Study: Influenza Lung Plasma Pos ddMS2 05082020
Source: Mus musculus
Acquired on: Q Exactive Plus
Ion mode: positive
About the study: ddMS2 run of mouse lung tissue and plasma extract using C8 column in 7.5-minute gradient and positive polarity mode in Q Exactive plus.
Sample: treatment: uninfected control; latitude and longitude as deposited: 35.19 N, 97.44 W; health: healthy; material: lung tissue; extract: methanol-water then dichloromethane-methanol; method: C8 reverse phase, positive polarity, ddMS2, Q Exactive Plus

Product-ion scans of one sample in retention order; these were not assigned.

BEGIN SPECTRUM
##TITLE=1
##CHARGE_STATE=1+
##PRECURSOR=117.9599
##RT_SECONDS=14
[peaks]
1. 58.0660 / 94
2. 59.0739 / 100
3. 72.0816 / 13
4. 76.9338 / 5
END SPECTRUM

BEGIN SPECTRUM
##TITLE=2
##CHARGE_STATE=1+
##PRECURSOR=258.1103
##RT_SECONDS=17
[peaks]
1. 60.0817 / 8
2. 62.9826 / 2
3. 71.0738 / 1
4. 86.0972 / 17
5. 98.9848 / 3
6. 104.1076 / 100
7. 125.0003 / 23
8. 126.0665 / 1
9. 140.0686 / 3
10. 141.0723 / 2
11. 184.0739 / 11
12. 199.9913 / 10
13. 200.0411 / 2
14. 258.1107 / 29
END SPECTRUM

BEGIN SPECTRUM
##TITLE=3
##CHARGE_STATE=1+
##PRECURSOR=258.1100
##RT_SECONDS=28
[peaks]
1. 60.0817 / 8
2. 71.0737 / 2
3. 86.0971 / 17
4. 98.9848 / 3
5. 104.1076 / 100
6. 125.0003 / 22
7. 184.0739 / 12
8. 258.1105 / 31
END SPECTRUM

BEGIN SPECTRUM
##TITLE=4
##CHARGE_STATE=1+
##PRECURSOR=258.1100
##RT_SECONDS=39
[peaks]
1. 60.0817 / 7
2. 71.0738 / 1
3. 86.0972 / 17
4. 98.9848 / 3
5. 104.1076 / 100
6. 120.0811 / 3
7. 125.0003 / 19
8. 184.0740 / 10
9. 234.8864 / 1
10. 258.1106 / 30
END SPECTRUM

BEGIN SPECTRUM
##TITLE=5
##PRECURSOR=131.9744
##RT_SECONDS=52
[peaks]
1. 69.0707 / 4
2. 72.0814 / 1
3. 78.9980 / 1
4. 86.0067 / 2
5. 86.0606 / 2
6. 86.0972 / 100
7. 90.0557 / 5
8. 90.9039 / 11
9. 97.0082 / 2
10. 99.0040 / 9
11. 108.9143 / 1
12. 122.0198 / 19
END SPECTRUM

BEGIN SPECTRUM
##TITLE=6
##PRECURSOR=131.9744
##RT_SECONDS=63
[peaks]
1. 69.0708 / 4
2. 72.9380 / 1
3. 78.9979 / 2
4. 80.9934 / 2
5. 86.0065 / 5
6. 86.0972 / 100
7. 90.0555 / 5
8. 90.9039 / 13
9. 97.0084 / 3
10. 99.0039 / 16
11. 104.0091 / 1
12. 113.9643 / 2
13. 122.0198 / 29
END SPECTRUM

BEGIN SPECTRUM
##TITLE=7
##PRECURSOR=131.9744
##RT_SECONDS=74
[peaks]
1. 69.0706 / 5
2. 72.9380 / 1
3. 78.9977 / 2
4. 80.9934 / 2
5. 86.0066 / 4
6. 86.0971 / 100
7. 90.0556 / 4
8. 90.9039 / 15
9. 97.0082 / 3
10. 99.0039 / 21
11. 104.0094 / 3
12. 104.0500 / 2
13. 108.9145 / 2
14. 122.0198 / 38
END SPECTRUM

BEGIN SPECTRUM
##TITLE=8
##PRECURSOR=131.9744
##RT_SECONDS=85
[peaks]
1. 69.0707 / 5
2. 78.9979 / 2
3. 80.9934 / 2
4. 86.0067 / 5
5. 86.0608 / 2
6. 86.0972 / 100
7. 90.0556 / 2
8. 90.9039 / 15
9. 97.0084 / 3
10. 99.0039 / 22
11. 104.0504 / 2
12. 108.9145 / 2
13. 113.9640 / 1
14. 122.0198 / 42
END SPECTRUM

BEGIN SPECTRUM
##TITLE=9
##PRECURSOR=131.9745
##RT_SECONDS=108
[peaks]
1. 69.0709 / 4
2. 78.9977 / 3
3. 80.9934 / 3
4. 84.0451 / 2
5. 86.0066 / 3
6. 86.0608 / 2
7. 86.0972 / 100
8. 90.0556 / 2
9. 90.9040 / 19
10. 97.0084 / 6
11. 99.0040 / 31
12. 104.0094 / 2
13. 108.9144 / 3
14. 122.0198 / 54
END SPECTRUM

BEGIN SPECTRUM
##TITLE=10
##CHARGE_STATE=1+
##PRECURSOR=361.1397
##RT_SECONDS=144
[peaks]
1. 199.0870 / 15
2. 199.1235 / 22
3. 200.0950 / 27
4. 213.1027 / 27
5. 227.1182 / 24
6. 241.0974 / 12
7. 255.1132 / 51
8. 273.1237 / 100
9. 283.1080 / 39
10. 301.1185 / 47
11. 315.1339 / 11
12. 333.1449 / 28
13. 343.1292 / 20
14. 361.1390 / 96
END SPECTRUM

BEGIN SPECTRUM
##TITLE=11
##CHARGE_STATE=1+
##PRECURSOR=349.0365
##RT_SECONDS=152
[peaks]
1. 67.0553 / 4
2. 79.0548 / 5
3. 81.0707 / 5
4. 91.0551 / 5
5. 93.0704 / 8
6. 95.0865 / 6
7. 105.0707 / 6
8. 107.0857 / 5
9. 109.0650 / 4
10. 121.0650 / 9
11. 137.0461 / 5
12. 153.0422 / 4
13. 161.9112 / 4
14. 349.0372 / 100
END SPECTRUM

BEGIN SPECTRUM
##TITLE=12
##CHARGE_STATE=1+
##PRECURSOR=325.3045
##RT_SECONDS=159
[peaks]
1. 57.0343 / 2
2. 57.0709 / 2
3. 67.0550 / 1
4. 71.0864 / 2
5. 79.0551 / 1
6. 81.0707 / 2
7. 85.0292 / 100
8. 95.0862 / 2
9. 122.0604 / 2
10. 153.1589 / 2
11. 155.1436 / 2
12. 156.0772 / 1
13. 257.1754 / 5
14. 325.3053 / 52
END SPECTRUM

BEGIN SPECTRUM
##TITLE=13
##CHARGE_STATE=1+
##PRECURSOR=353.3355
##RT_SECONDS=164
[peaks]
1. 57.0344 / 2
2. 57.0708 / 2
3. 85.0291 / 100
4. 95.0862 / 1
5. 153.1588 / 3
6. 183.1747 / 1
7. 285.2065 / 5
8. 353.3364 / 57
END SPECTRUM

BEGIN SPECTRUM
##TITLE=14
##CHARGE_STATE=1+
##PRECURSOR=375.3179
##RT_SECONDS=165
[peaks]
1. 67.0552 / 2
2. 69.0344 / 3
3. 90.0380 / 5
4. 91.0549 / 3
5. 95.0860 / 4
6. 105.0706 / 2
7. 107.0108 / 4
8. 113.0603 / 15
9. 130.0327 / 2
10. 137.0467 / 4
11. 205.0802 / 2
12. 221.1113 / 28
13. 307.1885 / 100
14. 375.3161 / 14
END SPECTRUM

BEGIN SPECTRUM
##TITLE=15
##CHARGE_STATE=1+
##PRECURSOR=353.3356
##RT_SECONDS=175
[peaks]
1. 57.0343 / 2
2. 57.0708 / 2
3. 67.0550 / 1
4. 71.0863 / 1
5. 81.0706 / 1
6. 85.0291 / 100
7. 95.0862 / 2
8. 153.1586 / 2
9. 183.1742 / 2
10. 256.0030 / 1
11. 285.2062 / 5
12. 353.3363 / 55
END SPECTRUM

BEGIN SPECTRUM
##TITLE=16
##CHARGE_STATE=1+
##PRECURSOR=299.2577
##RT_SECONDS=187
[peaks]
1. 55.0551 / 42
2. 57.0708 / 100
3. 67.0550 / 46
4. 69.0707 / 71
5. 71.0863 / 50
6. 81.0706 / 81
7. 83.0863 / 70
8. 95.0862 / 75
9. 97.1018 / 55
10. 109.1017 / 40
11. 123.1173 / 22
12. 245.2263 / 25
13. 263.2372 / 26
14. 299.2579 / 80
END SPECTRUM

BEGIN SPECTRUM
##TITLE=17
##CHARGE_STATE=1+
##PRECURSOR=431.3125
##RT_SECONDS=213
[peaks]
1. 113.0006 / 1
2. 169.0264 / 2
3. 401.1338 / 2
4. 415.1483 / 10
5. 416.1561 / 1
6. 431.3139 / 100
END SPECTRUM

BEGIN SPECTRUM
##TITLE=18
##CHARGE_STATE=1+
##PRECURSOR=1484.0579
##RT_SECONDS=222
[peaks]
1. 104.1076 / 2
2. 125.0003 / 22
3. 184.0738 / 100
4. 185.0774 / 8
5. 186.0784 / 1
6. 198.0897 / 1
7. 703.5760 / 1
8. 704.5333 / 4
9. 705.5197 / 4
10. 780.5543 / 6
11. 781.5573 / 8
12. 782.5602 / 2
END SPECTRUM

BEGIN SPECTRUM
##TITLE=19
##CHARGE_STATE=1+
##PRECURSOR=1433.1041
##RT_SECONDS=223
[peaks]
1. 98.9848 / 5
2. 104.1076 / 3
3. 125.0002 / 19
4. 184.0738 / 100
5. 198.0896 / 1
6. 703.5754 / 8
7. 730.5384 / 11
8. 913.6055 / 2
9. 1433.1051 / 8
END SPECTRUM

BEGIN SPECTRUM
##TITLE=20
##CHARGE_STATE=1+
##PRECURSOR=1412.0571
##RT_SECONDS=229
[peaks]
1. 98.9847 / 4
2. 104.1075 / 2
3. 125.0001 / 19
4. 184.0736 / 100
5. 185.0772 / 1
6. 198.0894 / 1
7. 706.5376 / 30
8. 720.5550 / 1
9. 1412.0707 / 18
END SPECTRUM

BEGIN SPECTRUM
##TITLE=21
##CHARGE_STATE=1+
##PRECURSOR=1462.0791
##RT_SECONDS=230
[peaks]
1. 104.1075 / 2
2. 125.0002 / 19
3. 184.0737 / 100
4. 185.0771 / 1
5. 198.0894 / 1
6. 706.5380 / 11
7. 730.5369 / 6
8. 732.5541 / 6
9. 756.5532 / 12
10. 1462.0859 / 17
END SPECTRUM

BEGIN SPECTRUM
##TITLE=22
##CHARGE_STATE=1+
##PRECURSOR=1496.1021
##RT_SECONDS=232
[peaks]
1. 104.1077 / 2
2. 125.0003 / 21
3. 184.0738 / 100
4. 185.0779 / 1
5. 364.2604 / 1
6. 385.2747 / 2
7. 706.5381 / 10
8. 732.5546 / 11
9. 790.5746 / 9
10. 1496.1163 / 10
END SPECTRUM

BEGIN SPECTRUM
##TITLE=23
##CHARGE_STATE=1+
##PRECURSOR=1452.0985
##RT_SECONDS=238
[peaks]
1. 104.1075 / 2
2. 125.0003 / 21
3. 184.0738 / 100
4. 185.0776 / 1
5. 198.0890 / 1
6. 720.5543 / 15
7. 732.5547 / 15
8. 734.5677 / 1
9. 746.5699 / 1
10. 1452.1014 / 20
END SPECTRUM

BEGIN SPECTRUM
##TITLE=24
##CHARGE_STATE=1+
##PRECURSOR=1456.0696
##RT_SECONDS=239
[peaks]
1. 104.1076 / 2
2. 125.0003 / 21
3. 184.0739 / 100
4. 185.0775 / 2
5. 706.5372 / 4
6. 707.5403 / 1
7. 732.5544 / 29
END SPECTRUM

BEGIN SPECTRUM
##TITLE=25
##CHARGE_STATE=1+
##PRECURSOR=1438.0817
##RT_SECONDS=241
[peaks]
1. 104.1076 / 2
2. 125.0002 / 20
3. 184.0737 / 100
4. 198.0894 / 1
5. 706.5380 / 16
6. 732.5543 / 17
7. 1438.0853 / 19
END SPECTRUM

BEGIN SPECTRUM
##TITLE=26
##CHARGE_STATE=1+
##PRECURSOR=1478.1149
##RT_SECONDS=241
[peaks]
1. 104.1077 / 2
2. 125.0003 / 21
3. 184.0738 / 100
4. 198.0893 / 1
5. 720.5546 / 9
6. 732.5543 / 8
7. 746.5699 / 8
8. 754.5379 / 2
9. 758.5695 / 9
10. 1478.1189 / 21
END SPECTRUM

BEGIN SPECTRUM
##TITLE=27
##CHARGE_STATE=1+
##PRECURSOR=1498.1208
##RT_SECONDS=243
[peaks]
1. 104.1077 / 2
2. 125.0003 / 19
3. 184.0739 / 100
4. 185.0769 / 1
5. 198.0901 / 1
6. 706.5380 / 3
7. 732.5545 / 12
8. 758.5696 / 2
9. 766.5745 / 10
10. 782.5698 / 1
11. 792.5917 / 1
12. 1498.1240 / 11
END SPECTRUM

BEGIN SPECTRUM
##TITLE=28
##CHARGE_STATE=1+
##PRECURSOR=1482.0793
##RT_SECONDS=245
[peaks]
1. 104.1076 / 2
2. 125.0003 / 21
3. 184.0738 / 100
4. 185.0773 / 5
5. 732.5535 / 4
6. 734.5699 / 17
7. 735.5783 / 2
8. 736.5757 / 1
9. 747.5760 / 2
10. 748.5798 / 2
11. 758.5698 / 5
END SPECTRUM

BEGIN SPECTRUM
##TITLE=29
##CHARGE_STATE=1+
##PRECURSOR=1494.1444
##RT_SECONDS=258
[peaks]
1. 104.1075 / 2
2. 125.0001 / 21
3. 184.0736 / 100
4. 185.0771 / 3
5. 198.0893 / 1
6. 734.5693 / 16
7. 735.5722 / 1
8. 759.5724 / 1
9. 760.5840 / 17
10. 761.5873 / 1
11. 1494.1471 / 23
END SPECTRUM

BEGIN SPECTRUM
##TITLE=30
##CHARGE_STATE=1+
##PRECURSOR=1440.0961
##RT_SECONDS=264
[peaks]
1. 104.1077 / 2
2. 125.0003 / 21
3. 184.0738 / 100
4. 185.0771 / 2
5. 198.0898 / 1
6. 706.5383 / 15
7. 734.5701 / 16
8. 1440.1011 / 21
END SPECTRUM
